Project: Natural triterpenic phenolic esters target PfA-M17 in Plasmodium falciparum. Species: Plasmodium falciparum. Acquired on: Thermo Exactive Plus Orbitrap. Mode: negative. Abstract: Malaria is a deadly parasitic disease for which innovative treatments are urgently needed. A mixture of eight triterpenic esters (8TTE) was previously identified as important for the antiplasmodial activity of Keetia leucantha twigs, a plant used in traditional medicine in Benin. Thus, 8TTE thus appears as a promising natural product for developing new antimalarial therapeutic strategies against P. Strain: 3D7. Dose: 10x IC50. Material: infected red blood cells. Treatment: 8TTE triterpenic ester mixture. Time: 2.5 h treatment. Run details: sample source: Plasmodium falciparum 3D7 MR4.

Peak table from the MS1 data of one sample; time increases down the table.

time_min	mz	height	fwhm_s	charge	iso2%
20.99	499.374	8.6e5	8	1	-
20.99	475.329	6.8e5	5	1	-
20.99	390.288	5.7e5	5	-	-
21.00	325.183	1.8e6	8	1	-
21.00	317.249	8.1e5	8	-	-
21.00	258.206	6.9e5	5	-	-
21.00	414.333	5.5e5	7	-	-
21.01	461.322	7.0e5	8	1	-
21.02	297.242	8.2e5	6	1	-
21.04	405.311	5.5e5	7	-	-
21.04	472.330	4.4e5	7	-	-
21.04	597.520	4.2e5	5	-	-
21.04	343.296	1.2e6	5	1	-
21.04	515.373	6.8e5	21	-	-
21.04	496.374	6.8e5	8	1	-
21.04	445.327	4.5e5	7	-	-
21.05	465.332	3.7e6	7	1	4
21.05	399.358	1.8e6	8	1	-
21.05	568.431	1.1e6	6	1	-
21.05	797.639	5.9e5	5	1	-
21.05	612.494	5.2e5	4	1	-
21.06	471.346	2.4e6	5	1	-
21.06	368.327	9.0e5	6	1	-
21.07	374.265	6.7e5	5	-	-
21.07	404.304	6.0e5	6	-	-
21.08	544.267	4.5e5	5	1	-
21.08	793.644	4.5e5	5	1	-
21.09	337.285	2.1e6	8	1	-
21.09	373.262	1.5e6	6	-	-
21.09	755.661	5.5e5	5	1	-
21.10	387.322	4.4e5	6	-	-
21.11	367.296	1.3e6	6	1	-
21.11	345.255	6.1e5	6	-	-
21.12	399.322	2.3e6	7	1	-
21.12	475.391	2.1e6	5	1	-
21.12	470.366	1.2e6	12	1	-
21.12	474.395	4.9e5	5	-	-
21.12	457.364	4.8e5	10	1	-
21.12	519.398	4.7e5	5	-	-
21.13	380.280	4.8e5	6	-	-
21.13	339.301	4.3e5	8	-	-
21.14	384.275	2.8e6	6	1	-
21.14	471.379	1.3e6	10	1	-
21.14	397.342	4.7e5	7	-	-
21.15	425.301	4.6e6	5	1	5
21.15	469.363	4.0e6	12	-	-
21.15	365.280	2.2e6	6	1	-
21.15	568.504	9.0e5	12	1	-
21.16	469.331	4.1e6	9	1	-
21.16	445.319	9.3e5	9	1	26
21.16	461.314	6.7e5	7	1	-
21.16	409.342	6.4e5	9	1	-
21.16	443.348	5.9e5	11	1	-
21.17	334.239	1.2e6	5	1	-
21.17	485.358	1.1e6	11	1	-
21.17	430.327	5.0e5	7	-	-
21.17	444.343	4.2e5	7	-	-
21.19	263.164	3.1e6	6	1	-
21.19	453.369	1.4e6	10	1	-
21.19	414.285	7.0e5	17	1	-
21.19	311.222	4.9e5	5	-	-
21.20	355.296	3.4e6	6	1	-
21.20	430.280	2.0e6	5	1	-
21.20	424.353	4.5e5	6	-	-
21.20	443.384	1.5e6	6	1	-
21.20	433.307	1.0e6	6	1	-
21.20	486.390	1.0e6	29	1	-
21.20	428.337	5.6e5	5	1	-
21.20	340.285	4.8e5	5	-	-
21.21	376.261	2.3e6	5	1	-
21.21	624.555	9.4e5	5	1	14
21.21	378.337	8.8e5	7	1	-
21.21	359.291	6.7e5	8	1	-
21.21	493.327	5.1e5	6	-	-
21.22	297.242	5.9e5	6	1	-
21.23	443.303	1.4e6	6	1	27
21.23	691.597	9.3e5	5	1	-
21.23	662.607	5.6e5	6	1	-
21.23	495.379	5.3e5	7	1	-
21.23	414.313	4.9e5	7	-	-
21.24	399.358	1.1e6	6	1	-
21.24	344.284	1.1e6	14	1	-
21.24	393.311	8.0e5	9	1	-
21.24	389.288	5.4e5	11	-	-
21.25	457.400	6.2e5	8	1	-
21.26	567.534	1.1e6	9	1	-
21.27	481.400	1.8e6	7	1	-
21.27	337.205	6.3e5	5	-	-
21.27	283.271	4.6e5	13	-	-
21.28	471.346	2.9e6	5	1	5
21.28	465.332	2.8e6	6	1	-
21.28	898.431	7.9e5	7	1	18
21.28	368.279	6.9e5	13	1	-
21.28	470.358	6.0e5	7	1	-
21.29	319.227	3.1e6	7	1	-
21.29	647.393	2.3e6	8	1	11
21.29	863.562	1.4e6	80	1	-
21.29	835.531	1.0e6	63	-	-
21.29	672.186	6.1e5	11	1	-
21.29	790.123	5.6e5	11	1	-
